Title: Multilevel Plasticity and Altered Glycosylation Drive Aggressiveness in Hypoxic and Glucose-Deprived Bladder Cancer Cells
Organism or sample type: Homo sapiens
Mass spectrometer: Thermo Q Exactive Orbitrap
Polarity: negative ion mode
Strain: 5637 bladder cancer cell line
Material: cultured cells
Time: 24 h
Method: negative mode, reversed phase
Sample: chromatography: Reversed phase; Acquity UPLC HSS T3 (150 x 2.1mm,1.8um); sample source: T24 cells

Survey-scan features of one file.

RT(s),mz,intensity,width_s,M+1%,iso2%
397,312.013,1.7e5,5,-,-
397,284.994,1.6e5,5,-,-
397,420.990,1.4e5,7,-,-
397,432.016,1.4e5,7,-,-
397,498.968,1.3e5,7,-,-
397,225.111,1.2e5,5,-,-
397,434.030,1.2e5,5,-,-
397,401.063,1.1e5,7,-,-
397,271.192,9.9e4,5,-,-
397,301.060,9.8e4,5,-,-
397,485.028,6.5e4,5,-,-
397,578.944,6.0e4,5,-,-
400,293.177,2.7e5,8,-,-
400,215.129,9.6e4,12,-,-
400,199.170,5.0e4,12,-,-
401,295.156,1.7e5,7,-,-
401,219.176,1.4e5,368,-,-
401,257.079,9.7e4,5,-,-
401,342.824,6.1e4,12,-,-
402,215.165,1.5e5,8,-,-
402,174.948,1.3e5,63,-,-
402,175.018,6.6e4,96,-,-
402,360.971,6.5e4,17,-,-
402,121.999,6.1e4,8,-,-
402,186.873,5.3e4,42,-,-
402,134.047,5.1e4,12,-,-
402,176.826,4.8e4,12,-,-
404,176.961,1.7e5,7,-,-
404,226.945,1.0e5,132,-,-
404,440.817,9.4e4,45,-,-
404,467.836,7.9e4,55,-,-
404,185.082,5.6e4,28,-,-
405,286.977,2.0e5,11,-,-
405,213.150,1.3e5,12,-,-
405,214.891,8.2e4,16,-,-
405,378.846,7.8e4,33,-,-
405,281.140,7.6e4,5,-,-
405,356.925,6.3e4,16,-,-
405,384.848,6.0e4,26,-,-
405,173.045,5.3e4,11,-,-
406,249.150,2.7e5,7,-,-
406,305.079,2.0e5,5,-,-
406,311.188,1.0e5,5,-,-
406,159.982,7.5e4,146,-,-
406,194.956,7.3e4,79,-,-
406,276.897,6.6e4,21,-,-
406,353.871,6.1e4,34,-,-
408,176.960,1.7e5,111,-,-
408,449.849,8.3e4,91,-,-
408,314.819,6.6e4,14,-,-
408,483.809,5.9e4,12,-,-
409,344.958,5.6e4,38,-,-
410,225.150,1.2e5,28,-,-
410,351.186,7.7e4,20,-,-
410,92.919,7.5e4,29,-,-
410,164.874,7.2e4,74,-,-
410,456.789,7.1e4,29,-,-
410,242.916,5.4e4,22,-,-
412,376.814,8.3e4,38,-,-
412,518.834,8.3e4,32,-,-
412,191.862,6.3e4,88,-,-
412,828.580,6.0e4,15,-,-
412,317.070,5.5e4,7,-,-
413,130.983,2.9e5,393,-,-
413,450.264,1.5e5,14,-,-
413,454.822,8.0e4,58,-,-
413,180.862,6.9e4,42,-,-
413,313.080,5.9e4,11,-,-
414,257.920,1.5e5,163,-,-
414,405.865,8.0e4,38,-,-
414,163.872,6.4e4,54,-,-
416,101.060,9.9e4,95,-,-
416,329.846,6.8e4,36,-,-
416,308.886,6.5e4,18,-,-
416,308.908,6.4e4,95,-,-
416,375.817,6.1e4,34,-,-
416,387.878,5.7e4,34,-,-
416,160.982,4.9e4,5,-,-
416,121.906,4.4e4,9,-,-
417,227.083,1.3e5,13,-,-
417,123.008,6.5e4,109,-,-
417,353.896,5.9e4,36,-,-
417,316.870,5.6e4,9,-,-
417,192.929,4.9e4,13,-,-
418,195.855,4.6e5,268,-,-
418,217.099,2.6e5,8,-,-
418,249.870,8.5e4,150,-,-
418,189.849,7.5e4,115,-,-
418,267.092,7.4e4,7,-,-
418,406.950,5.5e4,9,-,-
420,172.958,5.2e5,451,-,-
420,144.102,3.1e5,8,-,-
420,188.093,2.6e5,7,-,-
420,574.293,1.9e5,7,-,-
420,301.239,1.7e5,8,-,-
420,590.265,1.5e5,7,-,-
420,398.329,1.2e5,7,-,-
420,400.345,1.0e5,7,-,-
420,512.322,1.0e5,5,-,-
420,461.325,8.4e4,5,-,-
420,202.961,6.3e4,7,-,-
420,253.145,5.9e4,17,-,-
420,191.843,4.6e4,7,-,-
421,149.887,9.6e4,142,-,-
421,129.019,6.5e4,87,-,-
421,174.894,6.3e4,30,-,-
421,157.024,5.9e4,21,-,-
422,459.204,5.4e5,8,31,-
422,150.946,1.6e5,452,-,-
422,129.091,6.8e4,180,-,-
422,171.020,6.7e4,13,-,-
422,195.874,6.1e4,63,-,-
423,208.098,5.3e5,16,-,-
423,176.961,1.7e5,12,-,-
423,296.884,8.6e4,117,-,-
423,292.898,6.8e4,21,-,-
423,121.999,5.9e4,9,-,-
423,181.853,5.1e4,10,-,-
425,538.317,3.0e5,17,31,-
425,134.046,5.8e4,9,-,-
425,305.910,5.1e4,9,-,-
425,161.948,4.9e4,17,-,-
426,309.861,1.6e5,99,-,-
426,241.181,1.3e5,32,-,-
426,257.213,8.0e4,29,-,-
426,233.809,5.9e4,41,-,-
426,317.831,5.3e4,8,-,-
427,451.863,5.4e4,8,-,-
429,181.917,5.1e5,197,-,-
429,305.928,2.4e5,178,-,-
429,156.895,1.1e5,185,-,-
429,272.960,6.6e4,37,-,-
429,310.903,6.1e4,36,-,-
429,173.957,6.0e4,11,-,-
429,308.886,5.8e4,9,-,-
429,199.170,5.1e4,8,-,-
430,500.280,5.0e5,7,-,-
430,152.902,2.4e5,205,-,-
430,247.873,2.3e5,247,-,-
430,138.859,1.3e5,143,-,-
430,147.013,9.3e4,104,-,-
430,438.858,7.5e4,57,-,-
431,212.865,3.7e5,158,-,-
431,243.197,2.8e5,8,-,-
431,327.255,8.7e4,8,-,-
431,280.906,5.7e4,16,-,-
433,197.852,5.5e5,267,-,-
433,281.249,5.0e5,8,20,-
433,470.350,3.5e5,8,27,-
433,356.925,6.4e4,41,-,-
433,173.045,5.6e4,36,-,-
433,325.834,5.5e4,15,-,-
434,321.906,4.8e5,186,-,-
434,165.939,1.0e5,211,-,-
434,215.165,8.1e4,8,-,-
435,125.024,5.9e4,22,-,-
435,255.197,5.3e4,7,-,-
437,227.166,6.2e4,9,-,-
437,229.181,6.0e4,16,-,-
437,269.213,5.2e4,16,-,-
437,134.047,4.8e4,12,-,-
438,293.140,3.3e5,9,-,-
438,393.251,3.1e5,7,-,-
438,278.908,1.0e5,159,-,-
438,211.947,7.0e4,42,-,-
438,146.024,5.8e4,46,-,-
438,187.792,5.4e4,30,-,-
438,193.959,4.8e4,29,-,-
438,322.890,4.7e4,5,-,-
439,524.280,5.4e5,7,31,-
439,476.280,1.9e5,5,-,-
442,317.070,3.5e5,7,-,-
442,316.073,2.0e5,7,-,-
442,612.333,1.8e5,7,-,-
442,285.120,1.7e5,5,-,-
442,315.076,1.1e5,5,-,-
442,369.086,1.0e5,5,-,-
442,334.061,1.0e5,5,-,-
442,297.013,8.9e4,5,-,-
442,188.972,8.5e4,118,-,-
443,229.145,5.4e5,7,-,-
443,286.977,2.6e5,12,-,-
443,564.332,1.9e5,7,-,-
443,318.088,1.7e5,5,-,-
443,431.056,1.5e5,7,-,-
443,314.079,1.5e5,5,-,-
443,324.032,1.5e5,5,-,-
443,447.028,1.5e5,5,-,-
443,279.161,1.4e5,5,-,-
443,237.117,8.5e4,8,-,-
445,588.333,4.6e5,7,29,-
445,269.249,9.6e4,12,-,-
445,458.350,7.6e4,7,-,-
445,180.862,5.4e4,18,-,-
445,211.134,5.3e4,14,-,-
445,99.008,4.6e4,7,-,-
446,510.322,1.6e5,8,-,-
446,222.851,1.5e5,160,-,-
446,187.854,1.1e5,80,-,-
446,189.851,6.9e4,61,-,-
